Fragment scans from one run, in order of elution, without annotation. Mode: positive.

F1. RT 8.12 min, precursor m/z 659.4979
657.4683 271
417.2366 77
405.2303 106
404.2471 184
403.7702 65
403.2447 999
402.2327 218
401.2300 354
386.2427 59
383.2098 66
377.2281 76
361.2353 117
351.2068 71
345.2441 87
333.1600 71
287.2970 60
233.0757 177
199.1469 81
181.0416 59
153.0183 75
145.1088 65
107.0837 95

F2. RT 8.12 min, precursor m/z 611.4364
609.9192 355
609.4471 999
608.4465 764
608.3262 342
607.4622 597
604.3452 342
588.7639 382
567.3736 369
555.4012 382
522.3840 355
510.0989 375
508.3309 362
419.2196 355
359.2263 422
359.1759 342
357.2039 429
323.1771 456
300.1690 429
277.1912 342
271.1294 382
202.0548 362
71.0294 523

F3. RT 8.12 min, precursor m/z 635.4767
633.4315 999
633.3412 231
632.4630 315
627.0844 212
567.8757 190
534.4107 220
435.7350 216
419.2929 190
390.2394 190
378.2357 315
377.2155 300
357.4119 205
336.1906 190
329.1745 194
277.1812 260
226.9514 271
225.0738 209
211.0951 893
181.0945 209
150.1026 201
147.1280 231
123.0495 205

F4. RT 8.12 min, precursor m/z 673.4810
671.4550 395
670.4659 160
603.4218 154
517.3926 206
419.2448 303
418.2242 221
417.2262 999
415.2117 399
399.2206 137
391.2201 262
389.3011 199
361.2461 167
347.2274 143
345.2418 152
345.2098 171
319.1825 191
318.1748 130
317.1710 173
293.1544 143
279.1638 132
262.1437 141
261.1479 512

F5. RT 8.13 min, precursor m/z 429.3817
412.3630 322
411.3589 999
253.1951 301
239.1738 328
229.1619 295
219.1732 325
183.1135 385
177.1599 319
176.1144 406
175.1117 852
159.1173 406
157.1005 442
149.0948 295
147.1159 313
142.0770 403
131.0856 581
121.0641 301
119.0836 581
117.0741 295
107.0841 623
105.0701 548
95.0847 349

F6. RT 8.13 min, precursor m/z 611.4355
609.9315 735
609.4512 999
608.9070 811
608.4951 650
608.4404 575
605.2548 537
600.7817 546
580.8531 528
579.0333 659
565.5324 528
407.3344 528
365.1414 537
359.1770 678
324.1906 669
317.1779 678
305.0362 528
272.9136 603
254.9471 546
231.0949 537
227.8097 565
223.0921 575
199.1341 518

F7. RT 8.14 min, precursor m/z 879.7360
877.5978 53
876.5912 41
809.5767 46
601.3248 43
471.3717 58
470.3679 84
469.3633 213
453.3642 99
452.3562 217
451.3533 999
226.9557 65
207.1396 40

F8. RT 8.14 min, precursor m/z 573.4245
571.4337 95
319.1882 52
318.1746 205
317.1731 999
315.1550 66

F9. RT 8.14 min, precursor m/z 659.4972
657.4728 286
656.4803 78
643.4064 80
597.4329 113
585.4488 78
407.2427 77
406.2325 110
405.2352 94
404.2465 457
403.2436 999
402.2331 218
401.2281 258
399.2180 107
377.2263 158
377.1953 88
375.2074 82
347.2148 76
333.1740 101
329.2412 88
315.1633 71
261.1443 77
233.0794 73

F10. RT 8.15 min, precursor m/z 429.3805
412.3672 609
411.3599 845
393.3469 999
253.1930 399
231.1710 469
197.1333 451
175.1106 731
173.1319 530
171.1175 373
169.1035 456
165.1619 390
159.1187 513
157.0978 648
155.0849 412
149.1077 386
147.1169 403
143.0812 508
131.0863 434
121.0681 622
119.0879 425
107.0858 508
105.0682 995

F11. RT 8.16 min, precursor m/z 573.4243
318.1757 176
317.1722 999
315.1566 45

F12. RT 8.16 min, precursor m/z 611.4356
609.9218 999
609.8672 560
609.5100 616
609.4273 887
608.4612 896
608.4263 896
604.8146 532
566.3793 560
551.7144 495
548.8687 495
477.3516 579
471.2974 691
467.3856 635
448.7826 570
412.3619 710
411.3547 495
326.8528 514
319.2292 504
313.2774 728
309.7220 579
308.2050 579
156.9521 514

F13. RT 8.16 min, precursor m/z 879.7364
877.6348 271
876.6180 98
875.6299 95
875.5349 125
815.0837 95
811.5240 105
685.3506 102
585.3448 95
581.3901 104
579.3654 126
470.3567 110
469.3651 218
452.3557 226
451.3547 999
435.2744 99
429.3676 107
265.9619 125
263.2406 92
208.1034 117
197.9796 165
193.1216 111
183.0991 123

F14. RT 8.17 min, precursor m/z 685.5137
685.5054 437
683.4833 167
682.5262 129
676.7772 99
487.3580 129
432.2755 200
431.2754 394
430.2577 155
429.2606 294
429.2133 109
417.2251 106
405.2638 114
405.2259 126
404.2473 170
403.2439 999
401.2285 296
387.2478 111
383.2132 117
239.1275 107
177.0877 121
127.9931 101
62.0478 109

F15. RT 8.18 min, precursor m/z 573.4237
318.1752 202
317.1731 999
315.1575 44

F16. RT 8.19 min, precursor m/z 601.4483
599.4265 196
488.3195 45
371.2579 52
346.2035 65
345.2015 484
343.1812 45
329.1611 46
321.1698 85
319.1769 104
318.1756 326
317.1724 999
299.1589 99
292.1574 57
289.1065 45
261.1420 78
259.1668 52
233.0720 61
219.1325 57
173.1566 74
169.0943 45
117.0870 62
85.0537 45

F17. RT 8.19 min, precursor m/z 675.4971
673.4617 999
672.4943 168
672.4576 455
561.4115 276
491.3741 174
419.2746 185
419.2295 498
418.2288 393
417.2243 686
401.2245 168
391.2422 296
377.2208 202
349.7126 194
347.2224 174
319.2198 228
318.1697 194
317.1736 339
277.1744 199
264.1736 168
259.1336 208
227.1225 174
207.2464 179

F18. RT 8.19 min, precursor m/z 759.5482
757.5228 661
757.0436 134
756.5049 196
729.9664 118
687.4496 138
631.4517 113
505.3060 153
504.3023 262
503.2919 999
502.2847 278
501.2812 974
477.2791 116
473.2850 124
431.2771 179
404.2535 114
401.2353 142
374.2527 114
317.1714 120
265.9705 155
265.1383 111
263.1261 111
216.9302 120

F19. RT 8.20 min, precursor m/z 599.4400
596.4000 58
345.1989 137
319.1831 41
318.1753 185
317.1729 999

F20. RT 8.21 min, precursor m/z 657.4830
655.4772 164
652.2172 89
635.3097 92
447.3322 95
403.2460 288
403.2123 94
402.2292 385
401.2295 999
399.2091 149
385.2276 116
378.2279 88
377.2225 120
375.2193 95
357.2404 127
347.2123 106
317.1721 142
317.1672 144
313.2768 185
261.1519 98
225.1697 109
163.0134 95
149.0565 86

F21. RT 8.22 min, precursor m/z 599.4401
597.4097 45
319.1819 56
318.1774 175
317.1729 999

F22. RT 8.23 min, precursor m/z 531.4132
529.3728 46
395.3745 50
277.9728 42
276.1670 188
275.1619 999
262.1473 99
261.1443 151
203.0679 43

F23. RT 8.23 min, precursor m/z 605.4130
603.4263 659
602.4611 382
602.4234 622
546.3684 324
535.3806 345
493.2793 350
459.3503 397
434.2594 429
433.2523 397
347.2237 873
346.2042 669
335.1811 397
323.1761 450
321.1664 314
319.1560 392
318.1703 607
317.1794 502
259.1665 361
225.0764 999
179.0719 418
161.0674 460
158.9690 523

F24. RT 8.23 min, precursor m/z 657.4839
655.4727 210
654.4814 140
641.4679 150
469.3622 157
404.2483 179
403.2534 220
402.2324 408
401.2317 999
399.2199 203
377.2337 164
377.1962 152
375.2474 128
347.2402 128
337.2267 128
262.1523 123
261.1465 278
235.0934 133
233.0821 179
211.1147 130
211.0900 278
207.1204 130
151.0699 212

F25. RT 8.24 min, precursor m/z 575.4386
573.4108 264
319.1864 89
318.1758 225
317.1729 999

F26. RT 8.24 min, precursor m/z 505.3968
505.3895 999
503.4193 131
503.3600 106
503.2838 106
502.4249 95
480.5635 98
455.3612 126
435.3403 109
408.8686 104
364.7878 92
344.2008 92
314.6725 151
281.3049 168
271.3387 98
252.8840 174
250.1434 98
248.1345 98
241.0808 123
235.1371 95
219.0912 115
202.0829 95
165.8107 131

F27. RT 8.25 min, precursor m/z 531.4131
528.4289 71
473.1729 60
447.3893 61
400.1183 52
398.2945 49
318.2351 52
276.1640 210
275.1619 999
275.0334 53
273.1230 51
259.1845 52
249.1476 72
244.2222 64
233.1169 53
228.9939 55
193.0832 47
165.1049 52
137.1086 66
121.0984 52
117.9849 51
88.1217 51
45.9211 52

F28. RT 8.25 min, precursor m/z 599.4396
597.4147 43
596.9027 48
596.4082 52
515.3928 42
345.2070 42
319.1823 87
318.1753 118
317.1714 999
226.9496 55

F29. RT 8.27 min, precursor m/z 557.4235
555.8557 99
555.4016 156
554.3939 138
430.9205 101
358.1866 88
301.1703 122
299.1587 298
277.1793 180
276.1877 108
275.2213 113
275.1609 999
273.1360 158
262.1590 99
261.1455 433
243.2100 106
213.8309 104
197.0768 106
165.0946 156
159.1446 92
158.9665 101
105.0717 95
84.0425 113

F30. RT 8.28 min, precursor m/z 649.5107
647.4790 999
646.4728 189
645.4609 224
624.5151 173
611.4348 170
517.3884 381
419.2357 161
397.2037 249
393.2605 199
393.2290 501
391.2483 662
371.2204 211
351.2056 161
333.1964 303
317.1716 202
307.1923 164
279.2111 186
211.1133 262
211.0938 246
162.1009 176
111.0733 189
95.0847 167

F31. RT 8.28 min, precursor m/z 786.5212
786.5118 999
784.5670 417
784.5318 546
783.5416 498
726.5128 277
533.3521 317
531.3279 405
531.2753 305
530.3557 345
529.3286 273
513.3602 333
505.3268 389
505.2946 417
503.2987 879
502.2896 506
501.2854 939
487.3112 257
457.2755 261
319.1803 405
265.9641 329
233.1180 261
123.0605 293

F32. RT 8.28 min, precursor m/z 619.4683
617.5757 47
617.4405 999
616.9315 123
616.4307 81
609.8868 47
580.3690 52
548.3469 53
517.3927 65
505.3580 52
413.2110 51
402.8116 55
361.2359 71
361.1970 75
345.1351 48
335.1820 98
333.1694 170
317.1694 50
299.2394 48
240.9698 48
211.0874 61
161.0165 57
127.1104 82

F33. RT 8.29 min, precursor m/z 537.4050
535.3948 999
517.1249 143
498.2816 164
497.2765 355
472.4507 107
461.3048 105
441.2216 114
438.4373 107
385.1413 95
369.2098 119
353.2845 145
311.2953 95
279.1580 114
257.1491 100
226.9567 98
137.1598 95
129.9965 100
126.1013 117
121.1203 105
121.1006 95
111.0377 95
105.0622 121

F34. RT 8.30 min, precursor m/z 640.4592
638.9429 524
638.4601 482
637.4568 616
604.4380 375
598.0114 375
573.4227 602
571.3879 567
537.3851 546
503.3766 446
486.3925 382
401.2376 744
387.2145 397
385.2378 588
383.2224 404
369.2302 397
361.2008 595
345.1980 397
333.1695 893
327.2160 390
209.0771 999
207.2150 375
205.1277 375

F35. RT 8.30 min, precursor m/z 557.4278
466.4960 121
438.2999 124
325.0540 110
307.1027 113
305.1768 155
304.1927 119
303.2155 132
277.1700 207
275.1628 999
262.1543 146
261.1434 179
260.2321 138
259.3093 116
241.1304 121
225.1313 119
218.2500 110
197.0824 144
176.1142 141
161.1604 116
144.9507 166
129.9897 152
109.1016 121

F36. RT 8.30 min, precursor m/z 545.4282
543.8821 159
543.4050 918
529.3932 126
426.2726 141
347.2294 132
337.1429 126
321.1756 144
319.1616 150
289.1776 123
284.2009 138
279.7164 129
265.1509 129
263.0857 135
261.1457 999
236.1263 144
234.1185 123
233.1186 473
209.2093 144
181.1185 129
135.0902 135
123.0428 161
115.0698 153

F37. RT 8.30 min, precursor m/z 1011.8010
1009.6973 335
1008.6547 240
810.6198 214
716.4720 251
700.4785 217
643.3862 210
635.4511 254
537.3956 232
519.3961 490
519.3214 258
518.3931 302
517.3835 999
497.3542 214
435.2701 225
430.9191 269
317.1646 306
275.1587 206
235.1278 417
233.1157 896
226.9496 394
191.0970 313
167.1142 214

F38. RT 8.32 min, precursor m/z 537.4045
537.3967 999
535.3972 442
534.4138 63
497.2842 127
462.9596 32
427.7153 33
401.2211 37
392.1512 32
369.2121 63
341.9766 51
328.8118 40
265.9644 66
264.1740 31
232.0859 36
226.9493 32
198.1393 40
194.1428 34
165.1433 40
158.9642 34
132.9861 37
129.9902 70
125.0340 32

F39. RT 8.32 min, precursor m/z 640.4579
638.4562 710
637.5588 301
637.4476 579
637.3929 250
624.9830 321
614.7201 214
575.4428 289
573.4406 210
537.3988 274
401.2304 488
386.2416 404
385.2354 999
361.2336 381
361.1929 321
358.2133 230
339.6601 210
333.1752 329
319.1883 214
317.1718 226
193.1106 274
165.9339 210
125.0629 210

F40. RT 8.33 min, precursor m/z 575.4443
573.4931 55
573.4108 106
559.4017 54
523.8581 52
506.4946 51
505.3788 47
501.3164 56
488.8697 47
462.0915 57
409.1186 55
321.1892 104
320.1941 143
319.1873 999
318.1747 158
317.1692 380
301.1968 49
301.1725 71
291.1568 45
276.7876 46
147.1233 47
125.9831 48
95.0828 44

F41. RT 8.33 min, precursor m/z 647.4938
647.4843 652
645.4690 783
644.4563 156
630.4236 110
624.4214 93
611.9223 104
529.4028 117
402.2297 117
393.2550 117
392.2526 258
391.2467 999
390.2361 119
389.2299 165
374.2532 102
363.2235 199
362.2178 104
361.1981 230
335.2184 108
305.1688 93
235.1528 93
211.0884 93
163.0875 97

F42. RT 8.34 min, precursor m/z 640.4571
638.4427 216
637.4972 121
637.4586 152
634.0787 127
633.5303 116
619.7849 108
615.4100 112
612.0156 118
575.4218 218
471.3398 112
401.2328 293
386.2377 451
385.2330 999
383.2151 162
361.2030 116
359.2038 181
320.2036 120
319.1867 164
283.2599 131
227.1320 129
211.0912 133
194.1234 106

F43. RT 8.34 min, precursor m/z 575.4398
573.4077 268
572.4163 42
566.4174 50
491.8817 41
456.2704 43
394.3674 45
321.1953 42
320.1920 324
319.1885 999
317.1719 77
301.1754 65
292.1544 46
277.1417 42
275.1919 44
253.0520 44
237.1023 43
216.1842 48
176.8381 41
157.0992 42
152.1120 50
130.9574 45
60.9437 52

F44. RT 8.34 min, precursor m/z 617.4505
615.9330 70
615.4239 295
576.3522 70
547.3951 75
501.2807 75
461.3478 87
361.2064 161
359.2267 152
336.1842 104
335.1755 126
334.1715 200
333.1682 999
332.1631 90
317.1764 127
291.1933 124
261.1464 87
241.9620 76
240.9617 135
175.1839 75
170.9370 77
111.0860 75
107.9973 79

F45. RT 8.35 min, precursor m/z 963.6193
960.6460 684
959.6971 535
959.6420 756
802.5624 375
769.5781 298
684.3645 497
683.3628 999
675.4641 497
667.4962 337
645.4686 348
537.3865 425
519.3979 425
405.1365 563
389.1129 315
377.2495 298
311.1797 414
249.1415 315
230.0997 293
220.8494 320
158.9667 464
130.0532 298
123.0738 287

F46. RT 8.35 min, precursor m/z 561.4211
559.6340 108
559.4048 357
494.0452 99
459.3254 119
417.3124 99
351.2693 104
307.2702 99
306.1763 173
305.1709 999
302.1846 119
282.2970 102
280.1658 104
279.2047 110
277.1748 307
277.1403 246
275.1261 106
268.1743 106
260.1556 110
158.1078 117
151.0788 106
135.0018 141
121.0656 106

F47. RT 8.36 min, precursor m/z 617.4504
615.4362 542
614.7338 163
614.4366 150
544.3727 176
527.4114 145
487.3447 166
362.2251 182
361.2330 234
361.1927 189
336.1881 213
335.1826 301
334.1758 249
333.1635 999
331.1480 358
317.1662 221
316.1551 166
246.1527 156
243.1372 221
240.9527 208
206.7830 143
147.0701 148
111.0796 226

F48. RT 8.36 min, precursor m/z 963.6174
963.6036 999
961.6528 223
960.6532 194
959.6501 158
959.5898 123
895.1943 133
845.5771 131
801.5540 154
685.3572 152
684.3612 125
683.3576 497
522.3059 187
521.3068 204
517.7446 125
473.2939 129
438.2791 127
337.2717 171
279.1912 137
267.1850 129
226.9514 233
216.9186 131
192.1059 121

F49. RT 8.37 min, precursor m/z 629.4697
629.4724 999
627.7397 116
627.4588 411
626.4271 102
561.4168 138
560.4396 110
531.4083 97
439.3409 106
430.2892 144
375.2177 140
361.2039 95
349.1924 135
349.1664 106
347.2196 282
346.2025 110
345.2034 263
341.2118 110
331.1993 106
311.2181 104
305.1763 226
173.1555 159
153.0896 116

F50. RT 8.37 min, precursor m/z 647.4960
647.4871 891
645.9573 162
645.4683 999
644.4850 240
616.4064 195
553.5982 186
392.2495 213
391.2466 807
389.2312 816
388.2070 162
375.2576 159
361.1931 225
332.1953 198
313.2668 171
311.7446 156
303.1474 159
277.3467 159
277.1803 177
265.1393 165
201.1935 177
178.8375 165
166.1849 183

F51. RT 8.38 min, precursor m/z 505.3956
503.3767 553
503.3269 535
503.2769 571
502.3918 607
500.1323 642
493.9122 553
469.3705 678
439.7999 874
437.2264 535
384.4040 767
377.3060 607
369.1614 660
319.1616 660
318.7709 964
267.1915 607
242.8442 839
185.0118 767
184.9028 999
184.8860 624
161.0191 839
137.0969 821
124.1637 642

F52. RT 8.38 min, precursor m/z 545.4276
543.4124 90
543.4028 87
541.2360 72
471.3183 69
296.2712 63
282.9585 74
263.1530 123
263.1243 67
262.8180 79
262.1507 303
262.1124 69
261.1456 999
240.8186 70
235.1262 120
233.1072 73
203.1190 82
180.1403 63
155.8951 64
132.0908 92
121.1049 82
111.0796 73
109.0642 63

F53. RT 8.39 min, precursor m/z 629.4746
629.4716 999
627.4574 424
626.4628 146
626.4283 421
484.9419 143
403.2468 217
373.2024 143
371.2389 267
347.2224 374
346.2056 256
345.2054 322
319.1877 402
290.2572 149
283.0689 143
275.1257 149
227.9641 151
218.8001 154
205.2046 173
178.1149 149
175.1022 154
173.1537 350
157.1008 154

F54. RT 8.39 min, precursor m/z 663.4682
661.4808 590
661.4627 999
660.4716 253
659.4950 170
596.4756 159
447.3345 165
405.2659 165
405.2187 372
404.2546 162
403.2438 321
385.2354 255
385.2009 258
379.2412 270
377.2247 165
377.1888 176
328.2023 167
253.1341 159
252.8905 270
245.1740 204
234.0814 318
233.0791 681
226.9557 165

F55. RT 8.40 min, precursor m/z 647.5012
645.4691 999
644.4484 310
533.7580 201
530.4735 177
515.3943 208
514.4377 205
411.2448 184
392.2409 290
391.2477 658
389.2272 511
389.1833 181
388.2456 177
387.2516 194
362.2044 215
361.2403 239
361.1977 184
344.2343 187
337.2304 222
335.1812 242
334.1688 177
333.1683 181
311.0112 269

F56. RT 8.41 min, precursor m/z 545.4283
263.1486 43
262.1486 200
261.1461 999

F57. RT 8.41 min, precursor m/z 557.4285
555.4141 317
543.4128 67
491.3737 127
443.2683 76
331.1560 70
326.2060 72
319.1901 70
305.1726 227
303.1895 272
302.1733 215
301.1776 999
277.1768 68
275.1618 78
268.1611 73
181.9438 78
181.0544 64
171.0368 72
152.9200 84
147.1353 102
95.8678 97
94.0462 107
79.9018 80

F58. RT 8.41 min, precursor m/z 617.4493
615.4271 800
614.4388 285
570.0768 258
548.4215 339
417.3365 280
361.2365 411
361.1944 262
335.1783 705
334.1765 262
333.2036 411
333.1630 999
331.1533 321
318.7532 249
317.1739 669
316.8000 240
315.1520 380
301.2173 249
301.1794 253
299.0469 240
197.0741 253
177.9690 235
97.0612 249

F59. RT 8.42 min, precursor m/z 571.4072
569.7255 174
569.3838 233
442.1469 151
417.3203 190
416.3197 285
415.3185 842
362.6984 200
329.1289 187
319.1848 661
317.1705 999
315.1539 413
285.1102 193
266.9445 170
263.1460 164
261.1480 485
257.1523 164
251.0503 154
197.9796 154
158.9691 147
117.0687 157
105.0683 197
68.9647 154

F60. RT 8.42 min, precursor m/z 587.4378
585.8676 133
585.4860 211
585.4368 122
584.4587 140
567.2552 154
389.2501 146
345.1968 146
333.2210 130
331.1908 120
318.1765 195
317.1736 999
307.1885 775
306.1776 120
305.1713 242
303.1861 133
263.2341 122
251.1259 166
245.0651 117
158.9641 156
156.8326 154
124.9317 143
78.9377 127

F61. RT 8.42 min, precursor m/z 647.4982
645.4653 999
645.1782 187
644.4713 316
644.4393 262
392.2570 472
391.2417 907
390.2551 248
389.2226 190
375.1768 180
363.2213 279
362.2002 187
361.1993 224
343.2205 187
337.2291 228
337.1868 204
335.2180 217
335.1841 350
328.9089 200
319.1874 194
313.2739 248
301.1762 194
197.9936 177

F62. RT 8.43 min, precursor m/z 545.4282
543.4019 42
479.3680 43
289.1835 74
262.1494 195
261.1471 999
163.1112 41

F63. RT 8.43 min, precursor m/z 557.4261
555.3966 120
538.2745 68
442.3727 84
351.2168 72
345.2386 70
305.1657 82
303.1950 142
302.2211 80
302.1796 289
301.1781 999
299.1586 70
292.6779 80
287.9984 68
277.1731 72
264.1479 68
245.0775 101
217.0797 97
206.9775 90
193.8988 121
192.1693 70
125.9517 73
105.0714 67

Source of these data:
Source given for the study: LapTop
Acquired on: maXis
Study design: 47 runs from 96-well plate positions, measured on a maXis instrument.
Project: LapTop v2
MassIVE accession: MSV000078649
